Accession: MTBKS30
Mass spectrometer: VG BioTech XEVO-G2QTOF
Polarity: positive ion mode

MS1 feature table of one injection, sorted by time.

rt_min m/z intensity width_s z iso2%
10.05 99.512 1.3e2 2 - -
10.05 279.153 1.9e2 2 - -
10.06 90.505 5.4e2 3 - -
10.06 188.962 1.7e2 2 - -
10.06 149.933 1.3e2 2 - -
10.06 142.118 4.4e2 2 - -
10.07 141.983 3.0e2 4 - -
10.07 186.975 2.2e2 1 - -
10.07 147.933 2.0e2 1 - -
10.07 223.982 1.5e2 1 - -
10.07 158.962 1.3e2 2 - -
10.08 128.105 2.5e2 1 - -
10.08 317.121 1.5e2 3 - -
10.08 130.052 1.3e2 2 - -
10.08 113.016 4.1e2 3 - -
10.08 112.516 1.8e2 1 - -
10.08 171.149 1.6e2 4 - -
10.09 286.914 1.3e2 4 - -
10.09 186.978 2.4e2 3 - -
10.09 148.061 2.0e2 2 - -
10.10 522.352 2.0e2 1 - -
10.10 284.910 1.8e2 7 - -
10.10 188.954 1.9e2 2 - -
10.10 205.087 1.4e2 5 - -
10.10 151.034 1.9e2 1 - -
10.10 190.959 1.6e2 7 - -
10.11 110.019 1.8e2 5 - -
10.11 279.233 1.5e2 3 - -
10.11 279.160 2.2e2 4 - -
10.11 113.019 1.6e2 3 - -
10.11 225.198 1.3e2 3 - -
10.14 223.990 3.0e2 5 - -
10.14 94.045 2.9e2 4 - -
10.14 130.048 1.9e2 4 - -
10.14 255.230 1.8e2 5 - -
10.14 225.164 1.4e2 4 - -
10.14 381.076 1.7e2 3 - -
10.15 283.266 3.4e2 4 - -
10.15 156.987 1.6e2 3 - -
10.15 284.915 1.9e2 2 - -
10.15 256.914 1.3e2 4 - -
10.16 113.015 3.1e2 8 - -
10.16 102.129 1.7e2 2 - -
10.16 131.533 3.2e2 5 - -
10.16 140.997 3.0e2 4 - -
10.16 85.076 1.6e2 2 - -
10.16 177.058 1.3e2 2 - -
10.17 178.988 1.3e2 5 - -
10.17 139.992 2.7e2 1 - -
10.17 147.932 1.5e2 2 - -
10.17 109.520 1.4e2 1 - -
10.17 281.243 1.3e2 1 - -
10.17 297.244 1.3e2 2 - -
10.17 156.991 2.2e2 2 - -
10.17 158.116 1.7e2 9 - -
10.18 163.039 2.8e2 10 - -
10.18 188.957 1.9e2 1 - -
10.18 148.059 2.1e2 3 - -
10.18 381.086 1.4e2 2 - -
10.19 128.107 2.3e2 6 - -
10.19 176.092 1.9e2 3 - -
10.19 279.233 1.6e2 1 - -
10.19 223.988 3.1e2 3 - -
10.19 130.048 2.1e2 6 - -
10.19 113.100 1.9e2 7 - -
10.20 186.979 2.9e2 3 - -
10.20 91.502 2.0e2 9 - -
10.21 139.986 5.5e2 4 - -
10.21 142.122 5.1e2 4 - -
10.21 158.962 1.4e2 1 - -
10.21 149.024 1.5e2 5 - -
10.21 128.110 2.3e2 2 - -
10.21 225.167 1.9e2 4 - -
10.22 102.124 1.5e2 2 - -
10.22 112.520 2.4e2 4 - -
10.22 113.021 2.1e2 2 - -
10.22 148.063 1.8e2 2 - -
10.22 149.931 1.4e2 4 - -
10.22 297.235 1.3e2 2 - -
10.23 225.196 2.5e2 4 - -
10.23 142.127 2.3e2 2 - -
10.23 128.106 3.0e2 2 - -
10.23 91.504 2.1e2 2 - -
10.23 255.227 1.7e2 2 - -
10.24 284.908 1.9e2 2 - -
10.24 283.264 5.8e2 5 - -
10.24 140.996 2.2e2 6 - -
10.25 113.103 1.9e2 2 - -
10.25 178.989 1.6e2 2 - -
10.25 111.523 3.4e2 3 - -
10.26 171.147 1.6e2 2 - -
10.26 225.172 1.3e2 1 - -
10.27 90.507 3.4e2 2 - -
10.27 160.097 1.5e2 10 - -
10.28 91.505 2.8e2 3 - -
10.28 113.101 2.0e2 1 - -
10.28 158.120 1.3e2 2 - -
10.28 141.981 2.2e2 3 - -
10.29 94.048 1.3e2 3 - -
10.31 113.020 2.5e2 3 - -
